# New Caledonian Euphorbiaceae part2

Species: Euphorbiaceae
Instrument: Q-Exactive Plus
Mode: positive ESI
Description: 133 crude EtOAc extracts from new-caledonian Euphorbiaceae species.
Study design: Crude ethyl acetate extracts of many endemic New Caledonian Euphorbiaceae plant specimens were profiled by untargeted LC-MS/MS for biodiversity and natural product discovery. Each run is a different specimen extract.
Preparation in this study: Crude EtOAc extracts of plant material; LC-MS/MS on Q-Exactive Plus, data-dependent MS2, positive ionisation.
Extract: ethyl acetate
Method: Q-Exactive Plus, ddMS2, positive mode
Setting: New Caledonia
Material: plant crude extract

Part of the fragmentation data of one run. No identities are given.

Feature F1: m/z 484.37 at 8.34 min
{(64.0641 0.03) (135.1168 0.01) (199.0938 0.02) (484.3689 1.00)}

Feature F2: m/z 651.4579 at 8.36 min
{(81.0703 0.04) (83.0861 0.03) (84.0811 0.03) (95.0857 0.05) (179.0703 0.11) (180.1496 0.04) (184.1081 0.04) (204.1133 0.07) (206.1292 0.04) (208.1443 1.00) (209.1476 0.15) (224.1397 0.05) (317.2088 0.04) (651.4594 0.15)}

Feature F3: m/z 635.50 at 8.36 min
{(84.0813 0.02) (165.0911 0.34) (166.0945 0.05) (205.1222 0.01) (206.1288 1.00) (207.1322 0.15) (311.2944 0.01) (606.4989 0.02) (607.5012 0.01)}

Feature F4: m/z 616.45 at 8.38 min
{(55.0549 0.01) (67.0549 0.01) (69.0706 0.02) (81.0705 0.02) (89.0602 0.03) (93.0704 0.01) (95.0858 0.02) (109.1015 0.01) (121.1015 0.01) (133.0865 0.01) (133.1015 0.01) (135.1170 0.01) (331.1736 0.03) (616.4478 1.00)}

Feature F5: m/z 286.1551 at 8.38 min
{(192.1127 0.01) (201.0545 0.04) (202.0972 0.08) (216.1130 0.07) (216.1494 0.02) (220.1078 0.09) (230.0925 0.03) (230.1652 1.00) (231.1685 0.07) (240.2328 0.03) (243.1372 0.02) (244.1442 0.03) (258.1602 0.23) (286.1550 0.73)}

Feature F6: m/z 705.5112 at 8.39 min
{(57.0707 0.01) (67.0549 0.01) (81.0705 0.01) (93.0705 0.01) (95.0857 0.01) (107.0861 0.01) (109.1015 0.01) (333.2044 0.02) (645.4724 0.01) (669.4700 0.02) (705.5113 1.00)}

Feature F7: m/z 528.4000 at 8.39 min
{(89.0603 0.02) (133.0860 0.01) (243.1205 0.03) (528.3959 1.00)}

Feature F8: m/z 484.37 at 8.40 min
{(81.0705 0.01) (89.0603 0.04) (95.0862 0.02) (109.1017 0.02) (199.0951 0.02) (484.3698 1.00)}

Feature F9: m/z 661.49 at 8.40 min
{(81.0706 0.01) (107.0860 0.01) (109.1017 0.01) (661.4857 1.00)}

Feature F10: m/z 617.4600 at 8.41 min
{(67.0550 0.01) (69.0706 0.01) (81.0701 0.02) (83.0863 0.01) (89.0604 0.01) (93.0706 0.01) (95.0860 0.02) (107.0861 0.01) (109.1018 0.01) (121.1017 0.01) (126.1031 0.02) (133.1016 0.01) (145.1018 0.01) (617.4594 1.00)}

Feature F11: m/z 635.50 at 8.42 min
{(84.0814 0.02) (95.0862 0.01) (152.0822 0.03) (165.0913 0.34) (166.0949 0.05) (205.1227 0.01) (206.1290 1.00) (207.1324 0.14) (311.2954 0.01) (606.4990 0.02) (607.5042 0.01)}

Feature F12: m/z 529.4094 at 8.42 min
{(81.0705 0.01) (95.0861 0.01) (121.1016 0.01) (246.1615 0.02) (273.1467 0.01) (529.4070 1.00)}

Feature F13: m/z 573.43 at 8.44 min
{(81.0708 0.01) (89.0603 0.01) (95.0862 0.01) (112.0874 0.01) (121.1019 0.01) (573.4335 1.00)}

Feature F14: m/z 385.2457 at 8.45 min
{(57.0706 0.04) (64.0086 0.02) (71.0862 0.04) (77.0174 0.02) (102.0125 0.41) (118.9735 0.06) (160.9951 0.80) (161.9985 0.01) (231.0981 0.02) (273.1202 1.00) (274.1230 0.06) (385.2458 0.30)}

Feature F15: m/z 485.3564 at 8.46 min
{(62.0732 0.54) (71.0863 0.58) (71.1024 0.53) (81.0703 0.95) (95.0859 0.77) (107.0857 0.69) (112.8831 0.59) (133.1010 1.00) (135.1176 0.79)}

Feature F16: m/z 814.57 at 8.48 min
{(435.2534 0.03) (447.2177 0.04) (448.2169 0.02) (461.2334 0.07) (462.2386 0.05) (463.2436 0.01) (489.2646 0.01) (506.2318 0.01) (507.2768 0.09) (508.2805 0.04) (534.2633 0.23) (535.2705 1.00) (536.2740 0.49) (537.2772 0.05)}

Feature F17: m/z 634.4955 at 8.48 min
{(69.0706 0.02) (71.0861 0.02) (81.0705 0.02) (84.0812 0.03) (95.0861 0.03) (121.1014 0.01) (152.0821 0.19) (165.0913 0.37) (166.0969 0.04) (205.1220 0.02) (206.1290 1.00) (207.1326 0.05) (606.4970 0.03)}

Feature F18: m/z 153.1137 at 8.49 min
{(68.0502 0.08) (70.0658 0.20) (71.0610 0.06) (83.0610 0.05) (85.0766 0.17) (95.0609 0.18) (97.0765 0.05) (109.0765 0.10) (110.0718 0.25) (111.0803 0.15) (111.0921 0.27) (112.0875 0.66) (136.0871 0.33) (153.1136 1.00)}

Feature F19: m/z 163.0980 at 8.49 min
{(54.0345 0.87) (81.0452 0.74) (95.0607 0.10) (97.0764 0.05) (107.0856 0.07) (113.9636 0.06) (120.0555 0.05) (121.0637 0.10) (122.0714 1.00) (123.0802 0.07) (136.0868 0.39) (140.0817 0.06) (146.0709 0.06) (163.0976 0.94)}

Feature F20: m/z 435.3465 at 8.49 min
{(55.0549 0.27) (57.0706 0.61) (69.0704 0.70) (71.0860 0.46) (81.0703 0.35) (83.0860 0.53) (85.1016 0.25) (95.0859 0.35) (97.1015 0.40) (109.1014 0.29) (125.0597 0.29) (137.0597 0.65) (151.0752 1.00) (153.0545 0.32)}

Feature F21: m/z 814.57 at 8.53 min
{(63.9657 0.04) (435.2540 0.02) (447.2178 0.05) (448.2174 0.02) (461.2328 0.09) (462.2364 0.06) (489.2634 0.02) (506.2311 0.01) (507.2767 0.09) (508.2803 0.05) (534.2621 0.24) (535.2693 1.00) (536.2728 0.49) (537.2759 0.05)}

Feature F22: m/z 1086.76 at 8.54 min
{(1085.7545 0.88) (1086.7572 1.00)}

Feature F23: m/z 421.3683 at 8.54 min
{(57.0706 0.34) (69.0706 0.48) (71.0862 0.22) (81.0705 0.28) (83.0861 0.37) (95.0860 0.38) (97.1016 0.24) (109.1015 0.23) (139.0755 1.00) (141.0546 0.18) (181.1223 0.19) (195.1381 0.23) (207.1379 0.24) (403.3576 0.28)}

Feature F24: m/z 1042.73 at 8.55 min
{(1041.7295 0.92) (1042.7322 1.00)}

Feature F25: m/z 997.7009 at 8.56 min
{(997.7006 1.00)}

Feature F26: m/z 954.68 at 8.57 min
{(953.6750 0.98) (954.6782 1.00)}

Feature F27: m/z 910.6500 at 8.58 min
{(909.6487 0.99) (910.6517 1.00)}

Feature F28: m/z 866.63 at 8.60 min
{(865.6228 1.00) (866.6263 1.00)}

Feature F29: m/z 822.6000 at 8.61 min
{(821.5964 0.97) (822.5998 1.00)}

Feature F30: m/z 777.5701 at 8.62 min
{(95.0862 0.01) (107.0863 0.01) (151.0759 0.01) (777.5696 1.00)}
